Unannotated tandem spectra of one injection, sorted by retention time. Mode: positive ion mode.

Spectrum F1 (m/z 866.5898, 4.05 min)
184.072 ... 14; 681.503 ... 13; 780.550 ... 4; 805.496 ... 17; 806.556 ... 5; 807.510 ... 5; 824.575 ... 13; 830.562 ... 13; 842.584 ... 23; 848.576 ... 23; 856.562 ... 29; 860.594 ... 99; 864.568 ... 100; 866.586 ... 98

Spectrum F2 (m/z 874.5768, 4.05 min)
184.072 ... 22; 681.504 ... 3; 805.491 ... 6; 807.507 ... 5; 816.570 ... 9; 824.574 ... 5; 830.567 ... 10; 842.586 ... 9; 848.575 ... 14; 856.563 ... 19; 860.594 ... 33; 864.570 ... 37; 866.586 ... 57; 874.575 ... 100

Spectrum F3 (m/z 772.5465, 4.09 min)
184.074 ... 34; 369.353 ... 5; 430.388 ... 3; 754.539 ... 100; 772.548 ... 91

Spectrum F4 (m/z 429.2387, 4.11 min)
59.060 ... 5; 124.998 ... 5; 184.070 ... 38; 184.096 ... 6; 279.099 ... 15; 324.328 ... 100

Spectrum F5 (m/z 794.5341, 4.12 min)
184.072 ... 22; 611.462 ... 10; 735.457 ... 14; 742.534 ... 60; 756.549 ... 87; 760.547 ... 44; 794.530 ... 100

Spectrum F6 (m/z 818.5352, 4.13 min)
184.072 ... 39; 635.462 ... 21; 644.424 ... 8; 646.404 ... 6; 759.454 ... 19; 778.533 ... 7; 796.544 ... 12; 800.576 ... 31; 814.556 ... 100

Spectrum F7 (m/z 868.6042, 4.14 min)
184.072 ... 30; 635.461 ... 17; 702.470 ... 3; 759.454 ... 13; 800.577 ... 18; 814.554 ... 9; 818.580 ... 100; 832.581 ... 45; 850.591 ... 58; 868.601 ... 92

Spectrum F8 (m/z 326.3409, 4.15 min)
121.033 ... 4; 128.060 ... 4; 149.025 ... 35; 177.005 ... 5; 177.014 ... 5; 177.044 ... 6; 195.018 ... 22; 195.049 ... 15; 209.079 ... 5; 219.056 ... 32; 237.073 ... 4; 256.270 ... 4; 279.095 ... 42; 326.338 ... 100

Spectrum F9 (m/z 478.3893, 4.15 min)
88.113 ... 73; 149.024 ... 9; 177.010 ... 3; 177.043 ... 9; 195.016 ... 16; 195.055 ... 8; 219.057 ... 7; 237.060 ... 5; 237.096 ... 4; 256.266 ... 19; 279.088 ... 17; 326.340 ... 100; 478.384 ... 18

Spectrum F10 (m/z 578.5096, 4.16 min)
149.021 ... 12; 177.042 ... 10; 195.016 ... 9; 195.053 ... 6; 219.057 ... 13; 219.087 ... 6; 237.064 ... 12; 256.263 ... 21; 279.094 ... 28; 326.339 ... 100; 478.385 ... 22; 543.479 ... 9; 561.487 ... 30; 578.515 ... 13

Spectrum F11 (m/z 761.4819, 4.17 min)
184.072 ... 26; 219.174 ... 36; 326.340 ... 4; 561.486 ... 4; 743.536 ... 26; 758.540 ... 100; 761.482 ... 30

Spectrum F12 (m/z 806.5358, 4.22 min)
184.072 ... 17; 759.540 ... 19; 788.524 ... 23; 806.540 ... 100

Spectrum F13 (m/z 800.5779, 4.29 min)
184.073 ... 22; 590.450 ... 4; 756.549 ... 8; 768.548 ... 5; 782.565 ... 100; 786.565 ... 5; 800.575 ... 38

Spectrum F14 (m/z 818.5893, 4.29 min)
184.073 ... 19; 635.461 ... 2; 759.454 ... 2; 782.564 ... 22; 800.576 ... 38; 818.583 ... 100

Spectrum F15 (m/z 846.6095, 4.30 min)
184.073 ... 13; 657.501 ... 9; 781.495 ... 9; 810.589 ... 4; 822.558 ... 13; 828.595 ... 11; 840.571 ... 100

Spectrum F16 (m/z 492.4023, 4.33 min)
60.082 ... 10; 102.129 ... 100; 149.022 ... 38; 167.029 ... 10; 184.071 ... 21; 251.046 ... 47; 307.109 ... 62; 363.169 ... 91; 419.233 ... 90; 423.237 ... 16; 447.339 ... 19; 475.294 ... 99; 475.313 ... 20; 492.402 ... 92

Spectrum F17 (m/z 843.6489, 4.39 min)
184.073 ... 38; 185.076 ... 3; 675.440 ... 7; 806.566 ... 13; 807.570 ... 25; 824.575 ... 15; 825.582 ... 100

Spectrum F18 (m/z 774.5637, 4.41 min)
184.073 ... 29; 754.130 ... 3; 756.549 ... 100; 757.706 ... 5; 758.346 ... 9; 758.560 ... 5; 774.559 ... 47

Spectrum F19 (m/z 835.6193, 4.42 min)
184.073 ... 100; 185.076 ... 9; 679.471 ... 11; 735.499 ... 7; 747.498 ... 6; 756.552 ... 84; 774.561 ... 3; 799.567 ... 6; 800.572 ... 5; 801.581 ... 12; 817.574 ... 10; 832.918 ... 4

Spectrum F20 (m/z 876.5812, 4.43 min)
184.072 ... 20; 800.578 ... 5; 801.580 ... 3; 818.587 ... 26; 835.587 ... 100; 858.568 ... 7; 876.579 ... 71

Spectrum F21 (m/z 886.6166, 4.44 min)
184.072 ... 15; 800.578 ... 7; 818.587 ... 37; 835.586 ... 35; 858.565 ... 9; 868.600 ... 6; 876.576 ... 100; 886.608 ... 52

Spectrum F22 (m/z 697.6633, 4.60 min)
184.072 ... 29; 360.322 ... 100; 673.523 ... 94

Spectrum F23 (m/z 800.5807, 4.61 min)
184.073 ... 31; 772.544 ... 6; 782.562 ... 100; 800.573 ... 68

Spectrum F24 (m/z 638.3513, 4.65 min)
279.115 ... 4; 335.177 ... 4; 453.123 ... 6; 509.186 ... 25; 565.249 ... 18; 621.310 ... 100

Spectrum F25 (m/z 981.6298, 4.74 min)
643.291 ... 25; 644.295 ... 25; 679.363 ... 100; 981.625 ... 20

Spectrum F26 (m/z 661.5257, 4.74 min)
125.004 ... 4; 184.073 ... 71; 661.516 ... 100

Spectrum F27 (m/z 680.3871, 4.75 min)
59.063 ... 6; 453.121 ... 4; 509.183 ... 15; 565.247 ... 9; 621.308 ... 100; 666.366 ... 77

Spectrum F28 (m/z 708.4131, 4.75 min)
88.113 ... 17; 509.184 ... 2; 565.245 ... 2; 621.308 ... 18; 666.364 ... 14; 680.365 ... 19; 706.153 ... 1; 708.413 ... 100

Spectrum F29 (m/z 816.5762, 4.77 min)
184.073 ... 20; 782.567 ... 15; 798.561 ... 7; 800.574 ... 2; 813.958 ... 1; 816.570 ... 100

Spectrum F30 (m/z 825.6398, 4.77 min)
184.073 ... 55; 782.567 ... 5; 798.560 ... 8; 807.572 ... 100; 816.572 ... 96

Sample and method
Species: Homo sapiens
Material: plasma
Data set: Metabolomics Workbench ST000668 - GNPS - Diet manipulation on the lipidome
Accession: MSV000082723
